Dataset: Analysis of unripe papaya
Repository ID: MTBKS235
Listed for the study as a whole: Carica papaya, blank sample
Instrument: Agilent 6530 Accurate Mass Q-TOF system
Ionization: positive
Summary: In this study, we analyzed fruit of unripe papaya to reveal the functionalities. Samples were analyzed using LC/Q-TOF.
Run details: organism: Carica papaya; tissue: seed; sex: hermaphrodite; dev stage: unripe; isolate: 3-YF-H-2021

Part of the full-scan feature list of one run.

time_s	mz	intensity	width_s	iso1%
1214	198.938	1.4e3	7	-
1216	475.353	1.3e3	2	-
1216	129.052	2.3e3	20	-
1216	182.967	1.9e3	12	-
1218	143.000	2.5e3	60	-
1219	494.363	1.7e3	8	-
1220	152.034	1.2e3	4	-
1223	182.968	1.2e3	5	-
1224	97.968	1.6e3	17	-
1227	184.112	1.2e3	6	-
1227	155.046	1.9e3	5	-
1227	182.967	1.4e3	8	-
1230	112.006	2.0e3	129	-
1231	122.963	1.4e3	13	-
1232	475.349	1.5e3	23	51
1233	97.968	1.6e3	40	-
1235	182.965	1.2e3	2	-
1236	238.178	1.7e3	9	-
1237	130.064	1.2e3	5	-
1238	176.069	1.9e3	5	-
1239	238.178	2.1e3	20	-
1241	111.009	2.2e3	63	-
1241	158.962	1.5e3	2	-
1242	183.099	2.7e3	2	-
1242	200.125	1.2e3	5	-
1246	103.955	1.2e3	5	-
1246	211.166	1.4e3	6	-
1248	158.965	1.7e3	10	-
1250	153.033	1.2e3	7	-
1250	182.966	1.3e3	4	-
1250	152.036	1.2e3	10	-
1250	223.986	2.4e3	93	-
1251	198.938	1.4e3	23	-
1253	475.348	1.3e3	36	-
1253	152.042	1.3e3	4	-
1254	140.954	1.4e3	3	-
1255	182.969	1.5e3	4	-
1256	158.965	1.6e3	18	-
1256	342.260	2.8e3	6	23
1257	129.020	1.2e3	5	-
1258	161.094	1.4e3	5	-
1259	182.970	1.5e3	1	-
1260	238.180	1.5e3	2	-
1260	152.037	1.2e3	7	-
1261	354.203	2.7e3	4	36
1261	182.967	1.4e3	3	-
1263	198.938	1.2e3	17	-
1266	264.077	1.6e3	4	-
1267	187.223	1.2e3	7	-
1267	128.023	1.3e3	43	-
1268	182.971	1.3e3	7	-
1269	238.179	1.9e3	11	-
1271	152.034	1.2e3	5	-
1273	163.073	1.2e3	20	-
1275	223.987	2.0e3	41	-
1275	182.971	1.2e3	4	-
1278	158.965	1.6e3	18	-
1279	255.938	1.2e3	14	-
1283	152.035	1.3e3	19	-
1284	158.963	1.6e3	3	-
1285	182.967	1.3e3	8	-
1286	238.178	1.6e3	23	-
1286	158.967	1.3e3	2	-
1287	198.938	1.3e3	10	-
1290	239.130	1.3e3	3	-
1292	158.966	1.5e3	4	-
1293	182.970	1.4e3	4	-
1295	239.125	1.3e3	4	-
1297	158.965	1.6e3	4	-
1297	163.073	1.6e3	8	-
1297	475.351	1.2e3	4	-
1298	223.987	2.2e3	36	-
1299	182.965	1.2e3	5	-
1300	230.174	1.3e3	3	-
1302	158.964	1.4e3	5	-
1303	182.969	1.3e3	7	-
1304	238.176	1.3e3	2	-
1307	238.179	1.4e3	2	-
1307	200.162	1.7e3	10	-
1308	198.938	1.3e3	31	-
1309	158.965	1.3e3	8	-
1311	238.179	1.2e3	6	-
1311	152.036	1.4e3	18	-
1312	182.969	1.4e3	4	-
1312	404.237	1.3e3	2	-
1313	344.218	1.6e3	4	-
1314	404.242	1.4e3	5	-
1315	404.238	1.4e3	2	-
1315	152.035	1.2e3	8	-
1317	216.193	2.1e3	4	-
1319	143.000	2.5e3	177	-
1320	238.178	1.5e3	12	-
1320	163.075	1.4e3	5	-
1322	239.127	1.3e3	4	-
1323	158.966	1.7e3	11	-
1324	111.009	2.1e3	66	-
1324	111.042	2.3e3	15	-
1324	265.097	1.3e3	3	-
1327	163.072	1.2e3	3	-
1328	239.130	1.2e3	5	-
1329	158.962	1.4e3	2	-
1329	115.074	1.3e3	11	-
1330	171.146	1.2e3	38	-
1331	112.006	1.9e3	58	-
1334	158.968	1.2e3	2	-
1335	182.965	1.5e3	6	-
1335	239.126	1.6e3	10	-
1336	107.069	1.8e3	4	-
1336	182.970	1.3e3	4	-
1338	158.965	1.6e3	15	-
1338	238.179	1.5e3	10	-
1339	182.965	1.4e3	2	-
1339	153.031	1.3e3	10	-
1339	223.988	2.0e3	9	-
1340	128.022	1.2e3	8	-
1341	123.043	1.2e3	8	-
1341	198.936	1.3e3	5	-
1341	182.970	1.3e3	5	-
1342	238.176	1.2e3	4	-
1343	239.130	1.5e3	5	-
1343	149.951	1.3e3	15	-
1347	223.986	2.1e3	20	24
1347	158.965	1.7e3	9	-
1347	239.130	1.3e3	2	-
1348	238.177	1.4e3	6	-
1349	97.968	1.4e3	88	-
1351	163.074	1.9e3	11	-
1352	239.127	1.6e3	8	-
1353	112.007	1.5e3	7	-
1353	149.951	1.3e3	7	-
1354	158.968	1.4e3	1	-
1354	255.938	1.2e3	8	-
1356	182.970	1.2e3	4	-
1356	182.967	1.2e3	5	-
1357	239.127	1.7e3	4	-
1359	158.968	1.2e3	3	-
1360	239.130	1.4e3	5	-
1361	112.009	1.6e3	1	-
1361	255.936	1.3e3	8	-
1362	198.939	1.2e3	16	-
1364	163.074	1.5e3	9	-
1364	182.969	1.3e3	4	-
1366	152.036	1.2e3	6	-
1366	182.971	1.3e3	3	-
1367	163.076	1.6e3	2	-
1367	239.127	1.9e3	11	-
1367	158.966	1.7e3	13	-
1369	171.146	1.2e3	12	-
1373	239.125	1.7e3	1	-
1375	238.177	1.2e3	12	-
1375	492.328	2.2e3	4	-
1375	182.966	1.5e3	4	-
1375	239.129	2.0e3	2	-
1377	255.937	1.2e3	22	-
1377	239.126	1.9e3	4	-
1380	158.965	1.3e3	5	-
1381	239.128	1.9e3	5	-
1381	198.938	1.3e3	18	-
1385	182.968	1.3e3	11	-
1385	238.178	1.2e3	2	-
1387	223.987	2.3e3	43	-
1389	191.163	1.4e3	4	-
1391	158.966	1.4e3	13	-
1391	191.162	1.4e3	5	-
1392	168.049	2.5e3	3	-
1392	359.145	2.1e3	1	-
1393	239.129	2.2e3	8	-
1393	359.147	3.1e3	4	-
1396	152.036	1.2e3	3	-
1400	182.969	1.3e3	5	-
1401	158.966	1.4e3	10	-
1402	214.178	2.6e3	13	-
1402	115.074	1.6e3	7	-
1405	171.146	1.2e3	16	-
1406	152.036	1.4e3	27	-
1406	489.328	2.3e3	4	35
1407	149.951	1.2e3	14	-
1407	238.178	1.3e3	7	-
1410	173.152	1.5e3	5	-
1411	255.937	1.3e3	20	-
1411	182.970	1.2e3	4	-
1412	223.987	2.0e3	28	-
1412	128.022	1.4e3	19	-
1412	153.032	1.2e3	6	-
1413	171.146	1.3e3	6	-
1414	112.006	2.1e3	80	-
1414	198.938	1.4e3	26	-
1415	158.965	1.4e3	10	-
1415	240.129	1.4e3	10	-
1416	122.963	1.3e3	9	-
1416	489.327	1.9e3	4	20
1417	182.966	1.4e3	5	-
1418	111.009	2.1e3	62	-
1419	158.966	1.3e3	8	-
1421	107.072	1.2e3	2	-
1421	158.970	1.2e3	2	-
1422	221.073	2.1e3	8	20
1422	223.991	1.9e3	4	-
1423	163.038	2.7e3	8	-
1424	299.182	2.3e3	5	-
